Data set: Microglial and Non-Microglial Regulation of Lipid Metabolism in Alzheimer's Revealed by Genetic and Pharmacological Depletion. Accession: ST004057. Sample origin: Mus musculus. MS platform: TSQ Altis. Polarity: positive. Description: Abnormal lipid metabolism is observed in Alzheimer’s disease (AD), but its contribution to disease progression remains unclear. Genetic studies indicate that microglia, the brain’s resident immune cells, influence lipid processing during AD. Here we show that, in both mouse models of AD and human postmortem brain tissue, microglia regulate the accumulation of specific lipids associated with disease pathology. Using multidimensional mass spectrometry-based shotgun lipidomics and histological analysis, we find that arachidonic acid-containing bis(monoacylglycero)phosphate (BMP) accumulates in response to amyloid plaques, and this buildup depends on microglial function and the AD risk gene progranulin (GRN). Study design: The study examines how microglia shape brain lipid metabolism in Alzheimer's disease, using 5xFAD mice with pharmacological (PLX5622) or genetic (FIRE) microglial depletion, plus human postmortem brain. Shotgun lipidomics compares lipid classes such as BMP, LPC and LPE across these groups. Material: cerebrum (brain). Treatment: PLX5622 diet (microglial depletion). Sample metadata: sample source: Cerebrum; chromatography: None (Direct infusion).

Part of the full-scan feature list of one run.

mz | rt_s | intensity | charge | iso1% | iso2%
909.9 | 317 | 2.1e5 | - | - | -
613.6 | 317 | 2.1e5 | - | - | -
634.7 | 317 | 1.9e5 | - | - | -
994.9 | 317 | 3.0e5 | - | - | -
911.8 | 317 | 2.9e5 | - | - | -
910.3 | 317 | 2.8e5 | - | - | -
983.4 | 317 | 2.2e5 | - | - | -
930.5 | 318 | 3.2e5 | - | - | -
609.1 | 318 | 2.4e5 | - | - | -
637.7 | 318 | 2.4e5 | - | - | -
614.7 | 318 | 2.1e5 | - | - | -
620.4 | 318 | 2.0e5 | - | - | -
640.7 | 318 | 1.8e5 | - | - | -
872.9 | 319 | 3.3e5 | 1 | 63 | -
893.5 | 319 | 3.2e5 | - | - | -
998.6 | 319 | 2.7e5 | 1 | 89 | -
602.2 | 319 | 2.6e5 | - | - | -
947.2 | 319 | 2.5e5 | - | - | -
662.0 | 319 | 2.2e5 | - | - | -
957.3 | 319 | 1.7e5 | - | - | -
935.8 | 320 | 3.0e5 | - | - | -
645.3 | 320 | 2.9e5 | - | - | -
890.1 | 320 | 2.8e5 | - | - | -
867.1 | 320 | 2.7e5 | - | - | -
976.6 | 320 | 2.1e5 | - | - | -
625.9 | 320 | 1.6e5 | - | - | -
903.6 | 321 | 3.1e5 | - | - | -
717.0 | 321 | 2.8e5 | - | - | -
940.2 | 321 | 2.3e5 | - | - | -
905.3 | 321 | 2.0e5 | - | - | -
943.6 | 321 | 3.1e5 | - | - | -
729.0 | 321 | 3.1e5 | - | - | -
946.3 | 321 | 2.5e5 | - | - | -
635.2 | 321 | 1.8e5 | - | - | -
892.7 | 322 | 3.1e5 | - | - | -
702.1 | 322 | 2.7e5 | - | - | -
691.7 | 322 | 2.7e5 | - | - | -
644.5 | 322 | 2.6e5 | - | - | -
976.0 | 322 | 2.5e5 | - | - | -
993.2 | 322 | 2.4e5 | - | - | -
636.5 | 322 | 2.0e5 | - | - | -
721.5 | 323 | 3.1e5 | - | - | -
875.8 | 323 | 2.8e5 | - | - | -
917.3 | 323 | 2.7e5 | - | - | -
951.8 | 323 | 2.5e5 | - | - | -
638.1 | 323 | 2.2e5 | - | - | -
649.7 | 323 | 1.9e5 | - | - | -
655.0 | 324 | 2.9e5 | - | - | -
944.5 | 324 | 2.8e5 | - | - | -
950.3 | 324 | 2.6e5 | 1 | 96 | -
921.2 | 324 | 2.5e5 | - | - | -
954.7 | 324 | 2.4e5 | - | - | -
665.6 | 324 | 2.2e5 | - | - | -
626.8 | 324 | 2.1e5 | - | - | -
857.2 | 325 | 3.4e5 | - | - | -
886.5 | 325 | 3.3e5 | - | - | -
691.1 | 325 | 3.0e5 | - | - | -
882.9 | 325 | 3.0e5 | - | - | -
661.5 | 325 | 2.9e5 | - | - | -
960.4 | 325 | 2.9e5 | - | - | -
895.1 | 325 | 2.8e5 | - | - | -
959.8 | 325 | 2.3e5 | - | - | -
969.6 | 325 | 3.0e5 | 1 | 97 | -
879.1 | 325 | 2.9e5 | - | - | -
997.3 | 325 | 2.5e5 | - | - | -
983.7 | 326 | 3.1e5 | - | - | -
924.9 | 326 | 3.0e5 | - | - | -
617.2 | 326 | 2.8e5 | - | - | -
893.7 | 326 | 2.7e5 | - | - | -
930.1 | 326 | 2.7e5 | - | - | -
947.6 | 326 | 2.7e5 | - | - | -
962.9 | 326 | 2.7e5 | - | - | -
671.5 | 326 | 2.4e5 | - | - | -
939.3 | 326 | 2.3e5 | - | - | -
918.1 | 326 | 2.1e5 | - | - | -
641.1 | 326 | 2.1e5 | - | - | -
885.4 | 327 | 3.3e5 | - | - | -
909.2 | 327 | 2.8e5 | - | - | -
933.7 | 327 | 2.8e5 | - | - | -
620.5 | 327 | 2.3e5 | - | - | -
968.3 | 328 | 3.0e5 | - | - | -
949.7 | 328 | 2.8e5 | - | - | -
993.5 | 328 | 2.8e5 | - | - | -
995.4 | 328 | 2.5e5 | - | - | -
612.8 | 328 | 2.2e5 | - | - | -
891.6 | 329 | 3.1e5 | - | - | -
998.9 | 329 | 2.8e5 | - | - | -
982.1 | 329 | 2.6e5 | 1 | 97 | -
641.4 | 329 | 2.5e5 | - | - | -
945.4 | 329 | 2.2e5 | - | - | -
972.8 | 329 | 3.1e5 | - | - | -
874.2 | 329 | 2.9e5 | - | - | -
606.4 | 329 | 2.4e5 | - | - | -
967.1 | 329 | 2.3e5 | - | - | -
664.2 | 329 | 2.0e5 | - | - | -
686.6 | 329 | 1.6e5 | - | - | -
929.7 | 330 | 3.0e5 | - | - | -
946.2 | 330 | 2.8e5 | - | - | -
670.2 | 330 | 2.7e5 | - | - | -
971.9 | 331 | 3.0e5 | - | - | -
